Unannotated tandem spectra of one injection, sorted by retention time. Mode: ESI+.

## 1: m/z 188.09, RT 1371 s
188.0865   100.00
173.0363   1.70
171.0453   2.21
170.0185   73.63
160.1092   16.28
159.1202   1.52
147.9165   1.80
146.0726   25.22
142.0343   8.80
132.0314   1.98
129.0927   4.36
127.9285   8.42
126.0037   37.43
123.9704   3.23
119.0213   6.59
90.9584   2.21

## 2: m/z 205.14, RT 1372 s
190.0392   85.05
188.0979   30.12
187.0764   100.00
177.0728   12.14
168.8883   22.56
163.8852   10.09
163.0500   19.29
162.1054   7.03
161.0738   14.25
159.0018   11.70
149.1163   15.46
134.8951   3.41
127.0178   23.56
121.0885   9.54

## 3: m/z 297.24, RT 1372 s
280.1201   12.16
279.1609   100.00
270.0984   7.76
269.0729   11.06
265.0475   5.72
261.0366   13.33
255.1297   2.36
252.1024   3.21
251.1782   16.04
243.0745   2.17
240.9567   13.37
237.1725   9.34
233.0636   6.82
227.0512   4.25
216.9568   2.22
197.2142   3.56
175.0365   2.34
171.1336   2.20
167.1102   2.16
165.1493   3.76
109.0198   3.32

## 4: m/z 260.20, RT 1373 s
245.0644   4.22
243.1465   4.70
241.9777   12.98
231.9152   2.28
228.1766   2.46
218.1174   5.22
216.0354   2.11
214.9685   3.38
214.0154   3.36
204.0766   100.00
199.9626   4.37
188.0179   2.47
163.0259   3.94

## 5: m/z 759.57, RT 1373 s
751.2373   37.11
742.1364   27.12
741.4396   100.00
731.1630   20.41
723.0375   7.82
715.4442   11.51
712.9906   30.05
701.2906   7.34
693.0418   5.31
684.3104   19.48
679.2023   12.89
654.8185   42.02
641.7847   9.10
639.3339   24.12
631.4605   10.64
626.8334   3.26
625.6172   32.59
609.3426   13.53
598.1602   8.53
552.9767   5.55
539.8705   10.70
517.2778   6.19
499.5321   7.82
489.7022   9.05
477.3239   11.12
442.0998   14.39
429.1388   16.00
330.3942   21.35
287.9185   8.04
285.2799   13.23

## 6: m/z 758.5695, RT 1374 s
740.8779   100.00
740.1047   84.67
722.7122   7.38
722.0314   20.83
714.2016   22.36
712.5059   23.28
703.7283   22.00
699.2381   23.96
697.4911   41.99
679.0666   15.99
668.7879   16.52
645.8835   5.73
624.1918   10.59
613.4481   22.58
599.1828   27.88
583.2640   23.60
476.2500   2.62
455.3637   13.75
447.2162   22.31
441.3663   15.21
438.9445   10.41
348.1708   20.18
306.1628   28.03
298.8658   14.90

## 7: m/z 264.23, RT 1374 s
247.1303   6.27
246.0347   43.58
236.2536   6.70
234.7902   3.37
222.9276   2.80
222.0989   3.64
220.9640   2.32
219.8628   3.55
219.1794   2.71
218.0581   8.80
215.1128   3.08
207.9731   2.14
205.1603   100.00
203.8617   3.38
191.1515   7.47
184.1969   2.61
181.8419   2.10
163.0385   3.47
149.0998   10.55
139.9761   4.35
135.0623   8.96
128.1059   2.65
123.1229   4.12
109.0184   10.80
95.0287   6.15

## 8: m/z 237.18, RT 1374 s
222.1637   3.38
220.1208   6.91
219.0885   100.00
208.9639   17.00
208.0141   4.17
205.1404   7.88
201.2001   13.44
195.8817   6.37
195.0795   19.63
194.0960   2.19
192.1701   6.71
191.0196   14.05
181.0936   27.56
178.9765   5.59
178.0635   29.25
177.1861   13.48
173.1602   3.45
169.2024   5.55
166.1178   6.71
163.0889   7.43
147.8916   2.02
131.0772   2.45
125.1443   8.11
123.1504   5.24

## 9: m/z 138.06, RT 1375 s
121.1269   11.59
119.9295   15.12
110.9588   7.61
110.0639   27.04
96.8968   41.48
95.9097   100.00
82.0068   6.10
68.8927   13.84

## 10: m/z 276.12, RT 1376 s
262.2267   4.13
260.9882   2.29
259.2807   11.32
258.0842   100.00
257.1534   19.73
249.1189   2.31
248.2473   14.14
244.0140   8.69
241.0564   3.14
235.2668   4.38
234.0495   9.84
233.1664   7.93
232.1368   6.22
230.8184   2.22
230.1222   11.95
226.2189   3.10
216.7938   7.04
216.0113   15.69
214.1466   3.76
204.9589   8.00
204.2435   11.47
203.0892   5.52
199.9471   2.32
190.1590   2.37
186.1551   5.51
185.1336   7.39
183.9567   4.55
177.0844   3.12
176.1623   3.28
174.0048   2.46
173.0164   4.51
168.0914   5.26
161.1298   4.99
160.1775   4.20
137.9588   7.49
120.1288   3.56

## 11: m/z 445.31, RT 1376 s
445.3153   100.00
430.2552   0.62
429.0088   1.85
428.2395   4.67
427.0962   21.42
418.2078   1.15
417.2476   0.86
414.4811   1.13
412.9206   1.57
409.8136   0.94
409.1777   1.31
402.1654   1.43
401.3482   1.29
400.2123   2.48
399.0835   4.89
385.2508   3.66
383.3871   2.67
381.3465   2.72
373.1551   1.50
371.4436   1.97
370.9076   0.77
365.1492   1.28
363.1921   2.33
352.3349   2.50
348.2562   0.79
343.1204   0.62
334.8983   0.97
331.1631   0.65
317.1739   0.95
300.2014   0.82
297.2256   1.29
292.1602   0.62
263.3048   0.89
247.2182   1.01
215.0699   0.97
183.0318   0.81

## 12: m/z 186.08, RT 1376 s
169.1314   4.90
168.0201   100.00
158.1598   3.51
155.9421   5.11
150.0859   2.10
143.9896   26.56
141.9488   3.82
139.9987   4.01
138.0738   10.14
130.0726   5.56
127.0915   9.01
125.9291   24.40
124.0780   3.28
113.9968   5.97
108.0087   2.01

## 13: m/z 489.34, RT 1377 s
472.3235   20.13
471.2083   100.00
470.6995   30.63
468.1364   6.52
457.2452   13.06
456.4154   9.63
454.2088   7.86
453.0705   43.30
446.1320   9.85
445.1788   31.02
443.9986   10.81
443.2435   9.79
439.0910   5.43
433.3297   5.38
416.0668   5.81
415.0463   7.70
411.0747   5.07
405.2362   6.67
390.9628   6.40
375.0717   10.15
373.2156   7.59
359.4283   10.51
358.3557   10.16
356.7211   9.93
335.3998   11.11
328.9785   5.22
319.2382   7.04
314.3315   6.70
311.3415   7.96
309.1010   5.80
305.1142   14.10
302.1627   6.05
281.2346   5.52
279.1386   8.13
237.8451   7.74
205.2546   6.09

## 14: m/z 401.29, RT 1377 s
401.2913   100.00
392.3954   0.75
384.1944   2.61
383.0579   15.87
377.9011   0.54
372.9812   0.50
365.2846   1.84
358.0134   0.60
357.2881   3.63
356.4012   0.75
355.1157   2.37
347.3737   0.53
340.8955   0.65
340.3819   0.57
339.4154   0.72
331.8991   0.54
320.9817   0.52
313.0638   0.75
309.2729   0.90
290.1454   0.56
287.2435   0.56
274.2466   0.94
272.9763   1.04
252.9686   0.78
217.1178   0.55
160.8756   0.92

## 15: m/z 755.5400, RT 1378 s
738.5915   13.72
737.6151   5.13
736.9396   33.76
719.2968   29.93
709.2570   4.97
696.3102   100.00
695.3170   18.13
693.8499   21.24
683.1145   2.48
680.2794   10.19
660.2546   6.95
657.2945   7.10
652.1695   8.54
602.7902   4.10
593.7946   3.84
525.9006   9.01
499.2961   22.80
416.3615   5.25
336.3033   2.02
335.1797   5.02

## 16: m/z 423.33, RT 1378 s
413.7820   7.37
406.4193   10.74
405.9172   31.42
405.1301   100.00
396.2563   5.31
395.3485   13.40
388.3008   10.06
386.9559   6.17
382.0351   6.45
381.1851   4.71
379.8793   5.93
379.2162   14.33
378.1626   8.59
377.1637   9.19
369.2426   5.30
363.0580   10.98
359.1140   7.52
351.2275   6.93
335.1902   7.11
331.2877   7.17
319.2006   6.64
293.1025   4.98
283.0438   30.49
281.2197   5.69
277.1193   6.89
274.9871   4.83
273.2897   6.56
272.7835   6.81
271.2088   4.73
257.2395   4.76
229.1152   10.19
224.1383   6.98
220.9342   6.78
188.9928   5.33
185.1315   7.17
177.0553   8.98

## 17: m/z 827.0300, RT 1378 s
808.8773   6.78
808.3591   49.07
796.4042   15.91
791.3357   26.46
790.8294   18.95
787.0143   28.03
769.5902   20.28
760.9107   100.00
747.2568   16.55
741.3636   8.93
707.3981   23.47
702.2017   40.31
691.0705   21.06
685.2534   12.92
655.4684   6.87
630.3796   11.20
448.2045   13.45
417.1667   3.26
411.2965   9.33

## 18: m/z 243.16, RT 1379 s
227.9832   3.29
225.9989   9.40
224.9981   51.46
215.0188   12.15
211.0803   11.60
207.1629   6.84
201.1406   4.69
197.2054   3.30
187.0961   2.67
184.1446   4.29
183.1396   7.32
168.9230   100.00
154.9753   2.14
112.9312   46.24

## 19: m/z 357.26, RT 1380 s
355.3314   4.91
340.2813   20.91
339.0715   100.00
338.2167   4.07
336.3314   7.06
331.0768   4.20
329.1176   13.36
328.1114   8.77
327.0810   5.91
325.3624   5.70
321.2202   17.37
316.2576   3.64
315.0948   11.11
313.1213   14.68
312.1219   9.74
311.1677   15.77
303.2773   11.35
296.7939   3.64
295.0563   15.96
283.0772   5.33
273.1296   7.25
267.1290   5.30
262.2581   6.17
256.9942   3.98
256.1296   6.89
244.9256   4.51
235.2477   14.27
234.1296   4.55
227.0607   3.33
215.0736   3.26
214.2312   3.52
208.1609   5.00
196.1369   3.89
189.9290   3.77
170.9266   7.45
156.8961   6.85

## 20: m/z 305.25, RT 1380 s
296.2477   2.41
288.1670   15.15
287.1336   100.00
277.1277   8.69
269.2049   8.28
267.1803   3.08
263.1725   3.97
261.2818   8.05
259.1820   11.26
251.0936   2.71
249.2058   3.69
247.1280   2.19
246.1909   4.72
245.2630   3.08
227.1843   4.23
221.0142   2.53
211.1222   2.06
201.1450   4.20
199.0817   7.30
185.2181   2.63
179.1069   2.06
175.1819   2.43
173.1895   2.64
165.1252   2.65
163.1771   4.90
162.0527   2.70
137.0898   2.15

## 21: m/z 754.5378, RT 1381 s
737.3445   11.78
736.2401   7.86
718.0494   9.25
701.2730   4.95
695.3881   100.00
694.1899   4.35
674.4933   4.56
571.4932   11.76
507.1731   3.63
439.1983   3.61
414.2432   2.46
401.2059   2.38
387.0838   4.42

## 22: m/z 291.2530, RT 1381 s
277.3331   3.17
273.9272   21.86
273.0786   100.00
264.0674   2.48
263.1736   12.05
255.0828   15.03
249.0030   10.66
247.0726   10.98
246.0946   2.51
245.2722   19.51
235.1361   7.40
233.0271   2.32
232.1753   3.90
230.9886   4.92
229.1372   14.34
226.9884   4.75
221.0167   3.06
220.0321   5.26
219.2238   2.23
211.1223   2.65
207.1749   2.67
203.2032   3.11
200.9296   3.05
197.0544   4.26
190.2148   2.39
186.2016   2.46
179.1902   6.73
177.1983   8.69
173.2252   2.15
150.9942   77.69
132.9940   34.30
129.1203   3.09
88.8881   15.32

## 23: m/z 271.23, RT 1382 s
256.1373   3.89
254.0923   9.09
253.0635   100.00
243.0131   21.12
240.9762   2.35
239.1044   6.20
234.7511   2.87
230.0193   4.30
229.1733   9.41
227.0218   10.13
226.1581   10.74
225.1476   13.56
218.1133   2.80
215.0852   3.85
212.2229   2.75
207.0571   6.48
201.0904   6.85
199.0570   3.77
197.1116   5.68
194.2284   2.88
193.0494   3.60
183.1500   3.61
174.9179   2.22
173.2253   3.02
163.1767   3.00
161.0831   3.63
151.1310   2.95
149.1037   3.00
147.0148   3.95
138.0799   2.28
112.0511   2.44

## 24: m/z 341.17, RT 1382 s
324.2043   2.37
323.1782   13.98
313.2979   2.36
305.0638   2.33
297.1503   2.00
296.1137   2.73
286.0280   2.17
285.1211   100.00
229.1328   11.10

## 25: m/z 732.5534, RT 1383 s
714.3087   87.76
704.1093   20.11
697.2983   14.49
690.0278   34.56
688.2953   21.65
685.8659   24.61
673.2115   10.98
672.5834   5.84
668.1268   15.24
666.4484   17.92
644.2283   42.31
640.8334   4.54
623.0922   37.28
607.5496   8.45
605.0730   32.97
585.0883   24.35
556.3550   100.00
555.0337   20.32
543.2073   27.94
534.2596   71.69
526.3307   37.46
511.2654   61.76
506.1541   23.67
504.9475   22.71
496.4319   29.25
478.4167   3.81
476.5596   86.63
451.0338   18.12
407.0013   23.82
389.2868   27.24
374.1261   23.82
368.1355   44.64
345.2261   31.25
340.3643   25.94
313.2791   13.88
266.0421   13.71

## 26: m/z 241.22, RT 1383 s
224.1241   3.43
222.9990   100.00
213.1972   4.96
205.1923   28.78
200.0216   5.15
199.0772   12.84
197.1197   4.58
196.0374   4.46
194.8886   6.05
181.1893   7.62
159.1836   7.85
155.1359   4.61
154.1507   3.10
149.0878   25.42
141.0870   8.47
135.1387   32.03
126.0030   3.21
123.0727   37.62
121.1119   10.06
116.1160   2.59
113.0949   3.05
111.0953   3.52
108.9993   44.14
107.1071   11.13
97.0114   4.49
95.0095   14.31
93.0499   4.69
83.0431   3.07
80.9004   17.24

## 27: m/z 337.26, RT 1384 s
322.0210   3.35
321.3062   2.22
320.1532   4.66
319.0867   100.00
309.1541   6.08
307.1411   2.29
305.3190   2.93
300.8596   4.01
295.1099   5.73
293.2038   9.53
292.2320   8.98
291.2282   20.75
289.1680   2.14
283.1993   8.30
281.0172   4.07
280.1741   2.62
279.0196   3.98
278.0256   2.96
277.0282   8.18
276.2809   3.70
273.0808   5.83
266.1177   3.13
263.1980   4.82
262.1984   2.92
257.0637   4.96
249.9919   2.82
241.1672   3.34
239.1572   2.59
221.1436   3.22
209.0203   3.20
207.1036   2.16
195.9944   2.52
194.1799   3.79
192.8900   2.90
175.0093   4.32

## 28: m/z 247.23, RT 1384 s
232.1879   6.93
231.2192   2.17
230.0249   20.90
229.1727   93.95
220.1302   4.12
219.1676   27.29
218.0716   2.87
211.1978   7.20
206.1828   5.13
205.1105   8.02
203.0074   5.66
202.1853   7.94
201.0986   12.01
199.9839   2.59
191.1664   7.87
189.1703   7.78
188.1151   2.33
187.1857   4.72
177.0696   3.10
176.0016   2.05
174.1426   2.92
164.0494   2.39
163.1107   2.08
158.9548   6.33
156.9169   4.81
151.0751   2.05
148.1604   2.10
147.1034   6.06
124.0876   18.75
114.9187   2.69
106.8839   100.00
88.9986   20.54

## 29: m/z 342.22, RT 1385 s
324.1783   100.00
306.3073   2.37
288.2806   23.97
286.1738   17.64
211.0527   4.28
175.0557   13.56
169.0987   2.34

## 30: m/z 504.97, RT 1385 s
488.4240   4.39
487.2136   100.00
486.3369   97.95
476.4002   5.40
469.4895   10.16
461.2298   10.47
460.2173   9.97
458.9495   7.63
458.3939   9.89
446.1070   15.58
445.2723   9.29
444.4048   5.45
443.2340   24.30
441.3679   5.29
440.8013   8.47
433.2494   7.42
425.2502   19.98
423.1702   10.68
418.9387   12.54
409.0986   8.92
406.7409   4.95
403.3899   10.16
401.1245   10.03
384.9090   5.32
381.2768   9.56
376.9850   32.47
338.0664   7.17
331.3778   8.39
316.9126   9.43
313.9955   5.83
303.8923   5.12
245.1446   7.60
233.1421   10.94
189.1516   8.25
165.1988   4.99
152.8978   6.67

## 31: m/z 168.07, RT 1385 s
160.1763   2.27
150.9234   6.23
149.9248   31.67
140.0212   12.50
137.9595   36.99
126.9393   12.02
125.9410   100.00
125.0366   2.35
123.9526   21.58
108.0138   6.02
97.9702   7.68
95.9636   3.30
83.9573   3.88

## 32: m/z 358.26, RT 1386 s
343.1927   6.43
341.9796   4.77
340.9877   21.60
340.1199   100.00
339.2421   3.91
331.1150   7.41
330.2080   7.14
328.3238   3.68
326.2766   5.87
322.1975   9.59
316.2809   6.93
315.3098   2.93
313.9983   10.86
313.2000   14.36
312.2489   14.00
301.2875   3.46
298.3147   8.55
293.8808   3.40
292.1781   4.24
285.2833   2.88
282.1258   4.86
280.0475   5.88
279.1633   4.04
275.0799   3.88
274.2734   5.90
271.2719   7.83
268.0451   4.37
264.0093   3.23
241.2140   3.64
229.2682   3.74
216.2709   3.59
204.9378   3.56
184.0962   3.17
165.1149   3.49
161.0894   5.05
153.8226   3.19

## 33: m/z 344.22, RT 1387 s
326.1903   100.00
325.2427   16.92
306.2567   2.34
288.2034   28.10
213.0502   4.26
175.0142   13.11
170.9690   2.00

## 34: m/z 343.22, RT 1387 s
325.1634   100.00
324.1423   31.42
307.1871   2.15
289.1874   25.22
288.2092   8.41
211.9663   2.10
211.1064   3.60
176.1392   8.29
175.0896   8.92

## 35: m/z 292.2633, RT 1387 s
275.3179   6.08
274.0076   27.39
264.2269   5.16
249.2462   4.22
247.1953   2.05
246.2220   6.20
233.2881   2.70
232.0563   10.02
219.1783   100.00
166.1680   2.43

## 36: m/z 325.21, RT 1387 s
316.1437   3.68
308.1523   10.00
307.0687   51.03
298.0022   2.01
296.7363   2.22
295.1415   2.57
293.2614   6.40
289.0988   17.41
281.2906   9.09
279.1727   18.70
269.1613   100.00
268.0138   17.53
267.1894   3.82
265.1845   2.43
243.0469   2.16
229.0478   2.94
213.2562   4.70
212.1589   4.57
185.0883   2.05

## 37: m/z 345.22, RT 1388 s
327.1476   63.82
326.1612   100.00
306.2130   2.51
289.1833   17.77
288.2110   21.46
257.0452   2.21
213.0802   3.78
176.0500   6.45
175.1035   13.76
171.0764   2.52
133.0001   3.34

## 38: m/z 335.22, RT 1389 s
327.0506   2.44
321.2120   2.84
318.2883   7.42
317.0113   100.00
307.1289   6.05
303.1345   2.75
301.1939   4.39
299.1837   11.65
293.1802   2.48
291.1360   13.75
290.1146   7.55
289.1086   29.27
281.1566   4.67
277.0700   2.75
276.2868   2.61
275.0662   2.88
273.1309   12.10
272.3364   2.92
261.9742   2.72
261.2960   3.57
258.9764   6.80
257.2094   4.48
255.2036   6.32
254.0720   3.12
248.2812   2.53
247.1298   5.38
237.1299   3.10
235.2382   3.48
229.0358   4.22
223.1368   3.50
219.1225   6.20
218.1862   4.35
195.2176   2.88
177.1831   6.12
151.0510   2.84
109.0667   2.58

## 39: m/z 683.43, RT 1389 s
666.3630   11.96
665.8324   11.24
665.3027   73.05
664.7543   100.00
654.9518   15.23
652.6479   43.55
647.0133   45.04
636.5782   9.82
633.3784   44.90
629.6163   11.75
626.5133   13.17
625.5341   95.36
624.9913   10.42
622.9742   26.12
609.0528   18.35
604.8714   10.05
594.5068   11.98
593.5005   18.23
585.8076   13.13
569.5316   15.08
556.5654   14.82
539.1739   9.87
513.3184   10.45
512.1174   38.26
508.4632   15.88
479.2541   15.31
465.2801   9.39
433.1580   9.59
422.9473   9.75
414.1231   10.39
390.9856   9.68
366.9724   19.29
364.9213   15.22
331.1755   11.48
304.0297   10.05
245.1116   19.40

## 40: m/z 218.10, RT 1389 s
218.0969   100.00
203.9597   1.71
203.1533   1.68
201.0964   22.62
200.0789   68.31
195.8412   5.11
194.9541   2.19
191.0926   7.17
190.1565   20.61
186.0723   53.96
182.0339   7.67
176.9779   19.49
176.2240   9.72
175.0713   8.68
174.1524   5.74
173.1488   5.70
172.0318   11.74
167.9060   69.58
162.8679   2.61
162.0503   6.51
160.0988   5.48
159.1848   8.15
146.0365   1.68
144.0197   2.69
140.9030   1.66
140.0063   7.23
137.9111   6.62
135.8304   6.35
135.0178   1.94
129.9137   2.01
128.0687   1.74
126.0149   33.50
124.0531   3.01
121.9450   1.80
119.0154   3.11
109.1169   4.03

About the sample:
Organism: Spheciospongia vesparium
MS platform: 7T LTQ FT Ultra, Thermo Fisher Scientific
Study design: Dissolved organic matter in reef seawater was profiled to test how sponge metabolism changes its composition. Seawater entering (inhalant) and exiting (exhalent) two Caribbean sponge species was compared with off reef seawater.
Material: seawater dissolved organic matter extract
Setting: near-shore hard bottom reef
Method: reverse phase LC, positive ESI, FT-ICR
Treatment: inhalant reef water
Data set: MetaboLights MTBLS281 - GNPS Sponge exhalent seawater contains a unique chemical profile of dissolved organic matter
